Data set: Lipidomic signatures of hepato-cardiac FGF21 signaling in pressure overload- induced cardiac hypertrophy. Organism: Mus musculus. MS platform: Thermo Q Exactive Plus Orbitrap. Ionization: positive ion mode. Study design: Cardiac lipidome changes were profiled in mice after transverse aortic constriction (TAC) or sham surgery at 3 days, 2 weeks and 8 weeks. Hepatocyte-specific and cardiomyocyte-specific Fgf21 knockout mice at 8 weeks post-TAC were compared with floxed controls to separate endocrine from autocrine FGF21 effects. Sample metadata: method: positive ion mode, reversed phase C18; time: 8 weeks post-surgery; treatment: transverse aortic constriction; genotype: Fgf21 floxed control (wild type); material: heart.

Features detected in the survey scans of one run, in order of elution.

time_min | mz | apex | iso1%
2.75 | 231.1606 | 5.3e5 | -
2.75 | 259.1653 | 5.2e5 | -
2.75 | 262.1551 | 5.2e5 | -
2.75 | 304.2383 | 5.1e5 | -
2.75 | 163.1079 | 5.0e5 | -
2.75 | 285.2365 | 5.0e5 | -
2.75 | 268.2383 | 5.0e5 | -
2.75 | 211.1555 | 4.7e5 | -
2.75 | 307.2128 | 4.7e5 | -
2.75 | 304.2019 | 4.6e5 | -
2.75 | 249.2154 | 4.5e5 | -
2.75 | 228.1344 | 4.3e5 | -
2.75 | 270.1813 | 4.1e5 | -
2.75 | 319.2493 | 4.0e5 | -
2.75 | 152.1265 | 4.0e5 | -
2.75 | 308.1968 | 4.0e5 | -
2.75 | 263.1947 | 3.9e5 | -
2.75 | 275.1754 | 3.8e5 | -
2.75 | 280.2382 | 3.7e5 | -
2.75 | 284.1969 | 3.7e5 | -
2.75 | 272.1758 | 3.6e5 | -
2.79 | 254.1499 | 5.5e5 | -
2.79 | 310.2238 | 5.4e5 | -
2.79 | 293.2447 | 5.1e5 | -
2.79 | 170.1290 | 5.0e5 | -
2.79 | 321.2536 | 4.8e5 | -
2.79 | 265.1659 | 4.4e5 | -
2.79 | 157.0973 | 4.2e5 | -
2.79 | 256.1908 | 4.2e5 | -
2.79 | 295.2604 | 3.8e5 | -
2.79 | 285.3344 | 3.7e5 | -
2.79 | 242.1499 | 3.5e5 | -
2.82 | 178.0865 | 3.8e5 | -
2.82 | 193.0974 | 3.6e5 | -
2.91 | 233.1286 | 3.6e5 | -
3.00 | 298.2125 | 3.3e5 | -
3.04 | 317.2336 | 3.9e5 | -
3.04 | 189.1025 | 3.3e5 | -
3.13 | 557.3991 | 6.2e5 | -
3.13 | 331.2492 | 4.7e5 | -
3.13 | 152.0709 | 3.9e5 | -
3.13 | 617.4672 | 3.7e5 | -
3.13 | 235.1889 | 3.4e5 | -
3.16 | 245.1942 | 4.6e5 | -
3.16 | 543.3836 | 4.4e5 | -
3.16 | 186.1279 | 4.0e5 | -
3.16 | 183.1688 | 3.9e5 | -
3.19 | 163.0868 | 4.4e5 | -
3.19 | 158.1370 | 3.6e5 | -
3.22 | 269.1761 | 4.9e5 | -
3.22 | 705.5199 | 4.4e5 | -
3.22 | 170.1371 | 4.3e5 | -
3.22 | 242.1500 | 3.6e5 | -
3.25 | 573.4411 | 4.5e5 | -
3.25 | 661.4936 | 4.0e5 | -
3.25 | 188.1647 | 3.7e5 | -
3.32 | 256.1656 | 4.0e5 | -
3.32 | 187.1079 | 3.8e5 | -
3.32 | 335.2441 | 3.4e5 | -
3.35 | 275.1755 | 4.3e5 | -
3.35 | 259.1653 | 4.3e5 | -
3.38 | 170.1290 | 4.3e5 | -
3.38 | 159.1211 | 3.9e5 | -
3.42 | 224.1869 | 4.9e5 | -
3.42 | 283.2016 | 4.8e5 | -
3.42 | 193.0974 | 4.3e5 | -
3.42 | 228.1344 | 4.2e5 | -
3.44 | 817.7236 | 4.1e5 | -
3.44 | 228.1497 | 3.9e5 | -
3.47 | 238.1074 | 4.7e5 | -
3.47 | 310.2239 | 4.3e5 | -
3.47 | 151.1313 | 3.7e5 | -
3.47 | 151.1120 | 3.5e5 | -
3.47 | 221.2015 | 3.5e5 | -
3.54 | 157.0973 | 4.9e5 | -
3.54 | 307.2016 | 4.4e5 | -
3.54 | 180.1578 | 4.2e5 | -
3.54 | 197.1844 | 3.9e5 | -
3.54 | 265.1660 | 3.9e5 | -
3.57 | 222.1678 | 7.2e5 | -
3.57 | 211.1555 | 4.0e5 | -
3.60 | 317.2337 | 4.8e5 | -
3.60 | 308.1968 | 4.4e5 | -
3.63 | 178.0865 | 4.5e5 | -
3.63 | 279.1815 | 4.3e5 | -
3.63 | 202.1804 | 4.3e5 | -
3.67 | 282.2176 | 5.2e5 | -
3.67 | 307.2128 | 4.6e5 | -
3.67 | 543.3836 | 4.3e5 | -
3.67 | 241.1659 | 4.0e5 | -
3.70 | 702.6235 | 5.6e5 | -
3.70 | 208.1527 | 5.5e5 | -
3.70 | 243.1857 | 4.9e5 | -
3.70 | 152.0708 | 4.2e5 | -
3.73 | 265.2101 | 4.5e5 | -
3.73 | 263.1947 | 4.0e5 | -
3.75 | 340.3938 | 5.0e5 | -
3.75 | 193.1612 | 4.0e5 | -
3.79 | 280.2382 | 3.8e5 | -
3.79 | 231.1605 | 3.8e5 | -
